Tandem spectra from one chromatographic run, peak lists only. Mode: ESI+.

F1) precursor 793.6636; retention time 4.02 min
MZ,Relative intensity
450.201,0.195
379.170,0.272
372.153,0.701
355.124,0.200
338.098,0.294
296.091,0.339
280.164,0.243
243.109,1.000
227.092,0.188
226.081,0.512
212.104,0.188
211.146,0.190
199.107,0.214
183.149,0.219
136.075,0.317
132.079,0.336
110.072,0.614
87.056,0.179

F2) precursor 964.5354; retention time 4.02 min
MZ,Relative intensity
865.469,0.385
862.475,0.547
729.406,0.353
572.331,1.000
448.231,0.367
426.238,0.367
415.255,0.394
356.219,0.603
298.176,0.469
280.165,0.648
243.134,0.774
230.114,0.405
215.138,0.555
211.145,0.317
205.118,0.466
197.129,0.498
169.132,0.433
136.077,0.308

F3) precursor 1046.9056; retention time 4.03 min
MZ,Relative intensity
862.479,0.551
785.446,0.373
784.948,0.334
782.913,0.360
729.403,0.341
701.876,0.299
687.377,0.285
645.335,0.337
598.323,0.416
572.831,0.280
572.328,0.329
486.237,0.288
485.234,0.638
448.225,0.328
426.235,0.648
372.150,1.000
280.165,0.396
243.109,0.804

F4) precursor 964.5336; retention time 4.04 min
MZ,Relative intensity
862.477,0.782
759.922,0.493
729.402,0.763
615.359,0.451
572.331,0.705
448.229,0.724
426.237,0.647
408.224,0.494
356.221,0.698
298.175,0.761
280.165,0.641
252.108,0.424
243.137,1.000
215.140,0.928
205.118,0.610
197.130,0.930
169.136,0.422
136.077,0.602

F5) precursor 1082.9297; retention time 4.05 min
MZ,Relative intensity
1052.569,0.473
863.480,0.593
862.473,1.000
839.951,0.460
839.448,0.468
785.441,0.732
784.949,0.779
711.403,0.593
598.320,0.584
572.825,0.533
572.327,0.724
485.235,0.669
448.229,0.534
426.233,0.855
415.256,0.635
205.116,0.501
197.128,0.560
169.135,0.508

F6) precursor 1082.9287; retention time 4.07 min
MZ,Relative intensity
862.486,1.000
839.444,0.612
785.942,0.401
785.443,0.545
784.942,0.956
729.407,0.397
598.321,0.411
572.326,0.520
486.239,0.414
485.236,0.896
448.234,0.419
426.234,0.642
356.190,0.545
298.177,0.497
282.183,0.418
280.169,0.601
230.113,0.605
169.135,0.446

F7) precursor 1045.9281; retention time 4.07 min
MZ,Relative intensity
965.553,0.256
906.532,0.447
645.339,0.292
552.319,0.281
468.264,0.302
453.246,0.399
415.249,0.239
414.232,1.000
387.203,0.213
369.192,0.302
354.178,0.516
230.112,0.312
226.120,0.312
218.114,0.448
201.092,0.228
200.104,0.280
183.147,0.255
169.135,0.236

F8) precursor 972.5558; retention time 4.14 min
MZ,Relative intensity
952.528,0.059
894.514,0.086
893.506,0.119
697.367,0.105
668.398,0.082
598.299,0.051
459.263,0.286
458.260,1.000
441.239,0.087
440.249,0.134
436.255,0.094
355.236,0.050
343.205,0.051
327.166,0.166
227.122,0.078
226.119,0.470
198.126,0.099
183.151,0.046

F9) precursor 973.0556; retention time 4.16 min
MZ,Relative intensity
894.505,0.071
893.515,0.142
697.368,0.064
696.408,0.064
668.394,0.072
598.301,0.116
459.263,0.136
458.261,1.000
441.236,0.112
440.251,0.156
436.259,0.183
355.234,0.082
327.166,0.164
227.120,0.098
226.118,0.656
211.145,0.086
204.088,0.062
198.121,0.072

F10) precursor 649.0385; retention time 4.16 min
MZ,Relative intensity
458.261,0.317
452.291,0.140
436.253,0.183
423.221,0.108
398.751,0.111
339.227,0.138
323.172,0.186
309.152,0.101
305.154,0.127
260.111,0.200
242.182,0.106
226.153,0.137
226.119,1.000
217.131,0.114
211.143,0.112
198.123,0.112
183.151,0.132
84.045,0.118

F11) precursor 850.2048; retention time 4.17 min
MZ,Relative intensity
599.318,0.186
598.319,0.241
372.148,0.509
355.125,0.254
341.221,0.195
282.180,0.207
252.108,0.202
243.109,0.592
228.177,0.285
227.176,0.788
226.082,0.203
211.145,0.325
205.117,0.213
200.184,0.272
199.180,1.000
183.148,0.351
132.077,0.195
110.072,0.376

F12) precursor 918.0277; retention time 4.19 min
MZ,Relative intensity
873.560,0.215
784.450,0.186
648.442,0.190
453.245,0.309
436.252,0.415
414.235,0.607
355.181,0.233
354.177,1.000
325.188,0.233
323.172,0.292
243.146,0.408
226.154,0.191
226.119,0.882
218.114,0.255
211.144,0.433
200.103,0.329
183.149,0.369
169.133,0.196

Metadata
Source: Homo sapiens
Instrument: maXis
Clinical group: healthy
Method: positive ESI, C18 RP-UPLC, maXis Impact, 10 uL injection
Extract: methanol-water (4:1)
Material: breast milk
Keywords: breast milk, GNPS, SEED CMI
